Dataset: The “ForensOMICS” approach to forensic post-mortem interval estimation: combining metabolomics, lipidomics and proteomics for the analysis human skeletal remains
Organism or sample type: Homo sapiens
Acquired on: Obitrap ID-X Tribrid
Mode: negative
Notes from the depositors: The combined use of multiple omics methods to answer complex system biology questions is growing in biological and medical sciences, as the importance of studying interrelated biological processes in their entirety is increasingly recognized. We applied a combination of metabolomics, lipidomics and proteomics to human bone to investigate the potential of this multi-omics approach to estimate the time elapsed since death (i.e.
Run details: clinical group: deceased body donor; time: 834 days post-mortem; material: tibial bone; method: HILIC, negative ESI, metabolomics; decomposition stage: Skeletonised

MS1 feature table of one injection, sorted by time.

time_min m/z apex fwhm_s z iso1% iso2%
6.29 941.577 3.2e4 9 - - -
6.29 560.442 3.0e4 4 - - -
6.30 818.595 1.4e5 7 1 45 -
6.30 905.527 7.6e4 6 1 46 -
6.30 821.521 6.0e4 3 - - -
6.30 971.668 5.4e4 9 - - -
6.30 1054.782 4.7e4 10 1 47 -
6.30 891.571 4.2e4 7 - - -
6.30 733.580 8.9e4 8 1 40 -
6.30 1153.712 8.1e4 8 - - -
6.31 1143.683 8.3e4 7 1 91 63
6.31 840.534 6.0e4 6 - - -
6.31 576.861 5.9e4 51 - - -
6.31 572.850 4.5e4 7 - - -
6.31 805.531 4.2e4 4 - - -
6.31 764.529 2.7e4 3 - - -
6.32 820.516 1.3e5 7 - - -
6.32 742.501 6.6e4 7 - - -
6.32 762.527 5.9e4 5 - - -
6.32 1053.779 5.4e4 10 - - -
6.32 888.504 5.0e4 9 - - -
6.32 972.670 3.8e4 7 - - -
6.32 800.581 3.4e4 9 - - -
6.33 632.470 7.9e4 5 - - -
6.33 782.597 6.2e4 6 - - -
6.33 1154.715 5.5e4 7 - - -
6.34 621.438 4.7e4 6 - - -
6.34 799.178 3.0e4 8 - - -
6.34 889.519 2.9e4 3 - - -
6.34 1189.800 2.7e4 6 - - -
6.35 648.460 5.0e4 2 - - -
6.35 644.848 4.6e4 58 - - -
6.35 718.853 4.2e4 47 - - -
6.35 624.444 3.3e4 5 - - -
6.35 896.574 3.3e4 8 - - -
6.35 631.467 1.6e5 6 - - -
6.35 792.561 7.1e4 5 1 61 -
6.35 698.537 5.1e4 5 1 51 -
6.36 781.546 8.4e4 7 1 47 -
6.36 494.464 5.7e4 6 - - -
6.36 945.599 4.3e4 7 - - -
6.36 775.531 4.0e4 5 - - -
6.36 747.526 2.9e4 2 - - -
6.37 597.426 5.6e4 5 - - -
6.37 586.458 4.1e4 7 - - -
6.37 778.450 2.9e4 7 - - -
6.38 665.483 1.5e5 6 1 51 11
6.38 784.467 7.3e4 6 1 50 -
6.38 865.594 3.6e4 6 - - -
6.39 493.460 1.5e5 10 - - -
6.39 974.598 5.5e4 6 1 49 -
6.39 706.451 4.1e4 6 - - -
6.39 946.601 2.8e4 6 - - -
6.39 602.485 2.8e4 5 1 56 -
6.40 596.487 1.0e5 5 1 28 -
6.40 821.589 9.2e4 6 - - -
6.40 761.530 3.1e4 7 - - -
6.41 605.440 6.6e4 8 - - -
6.41 417.284 2.8e4 18 - - -
6.42 864.593 6.6e4 5 - - -
6.43 1041.705 9.0e4 4 1 50 39
6.43 1119.727 8.2e4 5 1 78 -
6.43 511.174 6.6e4 14 - - -
6.43 536.197 4.4e4 15 1 40 -
6.43 535.383 4.4e4 10 1 48 -
6.43 687.502 3.2e4 8 - - -
6.43 968.512 2.8e4 5 - - -
6.43 687.429 2.8e4 11 - - -
6.44 945.506 1.3e5 6 1 57 -
6.44 1019.511 1.2e5 7 1 62 20
6.44 1109.697 1.1e5 4 1 67 50
6.44 596.442 1.0e5 16 1 38 39
6.44 1013.493 1.0e5 6 1 50 -
6.44 1087.499 8.0e4 6 - - -
6.44 631.486 7.9e4 5 1 34 -
6.44 1081.481 6.5e4 7 1 58 -
6.44 941.495 6.3e4 5 - - -
6.44 377.243 2.9e4 6 - - -
6.44 766.575 2.8e4 8 - - -
6.45 799.528 1.4e5 7 1 51 -
6.45 805.521 1.2e5 7 1 52 42
6.45 725.518 1.0e5 4 1 54 -
6.45 873.508 7.7e4 6 1 53 54
6.45 1149.468 5.2e4 7 1 48 -
6.45 764.549 4.9e4 6 - - -
6.45 623.461 4.6e4 16 - - -
6.45 889.493 4.4e4 6 1 53 -
6.45 1009.482 3.8e4 6 1 50 -
6.45 753.374 3.3e4 6 - - -
6.45 861.542 3.2e4 5 1 63 -
6.45 957.479 3.0e4 6 1 68 -
6.45 741.818 2.8e4 6 - - -
6.46 832.539 4.4e4 5 - - -
6.46 900.524 3.7e4 6 - - -
6.46 1155.485 3.5e4 7 - - -
6.48 1088.501 4.6e4 6 - - -
6.49 908.627 1.1e5 8 1 58 25
6.49 775.618 8.8e4 7 - - -
6.50 579.416 6.3e4 6 - - -
6.50 827.311 3.3e4 3 - - -
